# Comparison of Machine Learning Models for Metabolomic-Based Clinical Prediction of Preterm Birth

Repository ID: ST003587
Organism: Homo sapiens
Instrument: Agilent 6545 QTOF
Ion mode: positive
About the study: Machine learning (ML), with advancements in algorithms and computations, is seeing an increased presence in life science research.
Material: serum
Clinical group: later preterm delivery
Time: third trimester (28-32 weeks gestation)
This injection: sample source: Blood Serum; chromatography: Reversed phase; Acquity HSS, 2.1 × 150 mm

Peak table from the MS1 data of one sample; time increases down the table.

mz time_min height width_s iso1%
138.053 1.29 1.7e3 9 -
299.028 1.29 1.7e3 6 -
230.138 1.29 1.2e3 4 -
261.093 1.29 1.2e3 9 -
209.089 1.29 9.4e2 7 -
247.078 1.29 8.1e2 8 -
233.099 1.29 7.5e2 8 -
130.526 1.29 7.3e2 5 -
260.043 1.29 7.3e2 4 -
214.068 1.30 2.6e3 9 -
221.032 1.30 2.4e3 7 -
245.099 1.30 1.8e3 10 -
111.053 1.30 9.8e2 5 -
212.089 1.30 9.6e2 11 -
323.027 1.30 6.5e2 5 -
150.018 1.30 1.8e3 7 -
244.993 1.31 2.4e3 13 -
139.074 1.31 7.8e2 7 -
337.040 1.32 2.1e3 13 -
162.017 1.32 7.0e2 8 -
159.063 1.32 2.4e3 6 -
159.027 1.32 1.2e3 8 -
376.087 1.36 5.5e2 8 -
69.069 1.37 6.8e2 5 -
262.095 1.37 6.5e2 8 -
200.089 1.37 1.9e3 9 -
115.075 1.37 7.1e2 9 -
154.084 1.38 1.7e3 13 -
176.065 1.38 1.2e3 8 -
354.142 1.38 5.7e2 6 -
213.036 1.39 8.0e2 5 -
215.069 1.40 1.6e3 3 -
172.063 1.40 5.9e2 11 -
259.024 1.42 8.6e2 13 -
238.013 1.43 8.7e2 13 -
81.009 1.43 5.9e2 15 -
103.022 1.44 1.5e3 14 -
94.504 1.44 1.0e3 13 -
269.053 1.45 2.3e3 12 -
104.039 1.46 6.2e2 12 -
112.530 1.47 1.6e3 14 -
201.073 1.47 1.4e3 14 -
117.054 1.47 1.1e3 5 -
241.068 1.47 7.0e2 8 -
311.065 1.47 5.4e2 7 -
133.033 1.47 4.2e3 5 -
188.000 1.47 1.0e3 15 -
146.117 1.48 7.1e2 6 -
191.971 1.48 5.7e2 11 -
86.517 1.48 2.3e3 9 -
209.059 1.48 1.1e3 15 -
158.051 1.48 8.9e2 6 -
172.060 1.48 8.0e2 5 -
223.049 1.48 6.6e2 10 -
114.025 1.48 6.5e2 15 -
224.127 1.49 1.4e3 6 -
219.017 1.49 6.7e2 5 -
72.937 1.50 1.5e3 11 -
286.043 1.51 6.9e2 12 -
143.117 1.51 6.7e2 7 -
249.028 1.51 1.2e3 4 -
201.030 1.51 5.7e2 5 -
215.089 1.52 4.0e3 5 8
228.084 1.52 1.8e3 8 -
327.190 1.52 9.0e2 10 -
243.083 1.53 3.0e3 13 -
176.029 1.53 8.3e2 5 -
240.122 1.53 8.2e2 7 -
162.998 1.53 7.7e2 5 -
230.138 1.53 6.6e2 12 -
229.068 1.54 2.5e3 10 -
258.133 1.54 7.7e2 15 -
196.096 1.54 7.2e2 7 -
280.091 1.55 1.6e3 8 -
250.105 1.55 1.2e3 5 -
191.023 1.55 7.2e2 7 -
179.048 1.56 7.2e2 4 -
232.026 1.56 6.2e2 7 -
366.141 1.56 6.0e2 5 -
291.069 1.56 2.0e3 5 -
282.190 1.56 5.6e2 7 -
285.177 1.57 2.0e3 4 -
393.189 1.57 1.3e3 5 -
164.920 1.57 8.8e2 9 -
432.235 1.57 6.7e2 5 -
312.119 1.58 1.2e3 6 -
317.138 1.58 7.6e2 7 -
216.054 1.58 1.2e3 8 -
128.070 1.59 2.0e3 8 -
262.095 1.59 1.7e3 7 -
109.076 1.59 1.2e3 5 -
87.063 1.59 5.9e2 6 -
217.154 1.59 1.5e3 4 -
163.047 1.59 1.3e3 7 -
298.175 1.59 6.0e2 5 -
354.141 1.60 7.8e2 8 -
262.059 1.60 5.9e2 9 -
261.093 1.61 2.5e3 6 -
190.107 1.62 1.1e3 6 -
98.059 1.63 1.2e3 6 -
242.100 1.63 6.2e2 13 -
260.112 1.64 1.1e3 6 -
258.095 1.64 7.3e2 5 -
138.053 1.64 2.0e3 6 -
136.039 1.64 9.8e2 7 -
252.089 1.66 5.8e2 8 -
199.057 1.66 3.1e3 8 -
182.080 1.67 1.8e3 7 -
112.530 1.68 1.3e3 23 -
327.095 1.69 1.2e3 6 -
103.023 1.69 9.9e2 23 -
94.504 1.69 8.4e2 22 -
124.075 1.69 5.6e2 9 -
251.136 1.69 1.2e3 6 -
241.067 1.69 1.0e3 8 -
88.932 1.69 7.1e2 79 -
230.157 1.70 8.7e2 7 -
251.020 1.70 7.4e2 6 -
150.052 1.71 2.3e3 9 -
240.083 1.71 7.7e2 10 -
174.052 1.71 5.4e2 6 -
204.123 1.72 3.8e3 6 10
152.069 1.72 2.4e3 11 -
203.088 1.72 1.4e3 7 -
245.099 1.73 1.6e3 10 -
88.076 1.73 1.3e3 6 -
144.065 1.73 7.3e2 7 -
225.122 1.73 1.1e3 7 -
171.062 1.74 3.0e3 5 -
247.105 1.74 6.8e2 6 -
98.025 1.74 5.4e2 5 -
200.128 1.74 1.5e3 6 -
165.063 1.74 9.6e2 6 -
137.019 1.74 7.9e2 51 -
66.004 1.75 1.8e3 44 -
146.117 1.75 1.5e3 5 -
185.078 1.75 2.1e3 7 -
214.076 1.75 7.4e2 7 -
216.055 1.76 1.7e3 6 24
237.034 1.77 1.3e3 6 -
116.012 1.77 5.4e2 6 -
323.063 1.77 7.1e2 6 -
227.052 1.77 6.4e2 12 -
193.997 1.78 1.8e3 42 -
162.036 1.78 1.6e3 7 -
281.054 1.78 5.7e2 6 -
166.048 1.78 1.1e3 12 -
197.078 1.78 5.5e2 6 -
190.045 1.79 9.1e2 6 -
107.541 1.79 8.2e2 5 -
97.991 1.79 7.6e2 6 -
133.051 1.79 3.0e3 5 -
219.053 1.79 1.2e3 5 -
115.075 1.79 1.2e3 7 -
166.017 1.79 8.8e2 5 -
69.033 1.79 8.0e2 6 -
189.009 1.80 3.2e3 7 -
124.990 1.80 2.9e3 5 -
217.038 1.80 9.7e2 5 -
109.023 1.80 9.3e2 6 -
132.043 1.80 8.4e2 5 -
269.029 1.80 8.0e2 4 -
247.048 1.80 6.9e2 4 -
275.046 1.80 6.6e2 5 -
395.058 1.80 5.6e2 3 -
361.076 1.80 1.1e3 4 -
131.001 1.81 3.3e3 9 -
169.058 1.81 1.3e3 3 -
314.119 1.81 6.1e2 6 -
112.990 1.82 1.1e3 18 -
258.117 1.82 6.7e2 3 -
179.079 1.82 6.4e2 10 -
190.107 1.82 1.7e3 7 -
184.028 1.82 8.0e2 6 -
113.963 1.83 3.2e3 56 -
201.073 1.83 1.6e3 17 -
303.035 1.83 6.7e2 10 -
184.060 1.84 3.4e3 7 9
206.042 1.84 1.7e3 8 -
293.089 1.84 1.2e3 6 -
169.056 1.84 1.4e3 5 -
168.123 1.85 6.3e2 6 -
141.049 1.86 1.0e3 6 -
189.051 1.86 7.9e2 6 -
95.025 1.87 3.0e3 7 -
151.096 1.87 3.0e3 6 10
252.038 1.87 6.9e2 7 -
103.086 1.88 1.2e3 4 -
125.068 1.88 1.1e3 5 -
157.046 1.89 2.1e3 5 -
284.111 1.89 1.0e3 16 -
255.083 1.90 1.6e3 9 -
133.033 1.91 6.2e2 5 -
141.958 1.91 3.4e3 97 -
187.057 1.92 3.6e3 7 9
259.078 1.92 2.6e3 7 -
116.016 1.92 2.4e3 6 -
293.146 1.92 2.1e3 6 -
217.097 1.92 1.6e3 11 -
275.109 1.93 1.3e3 9 -
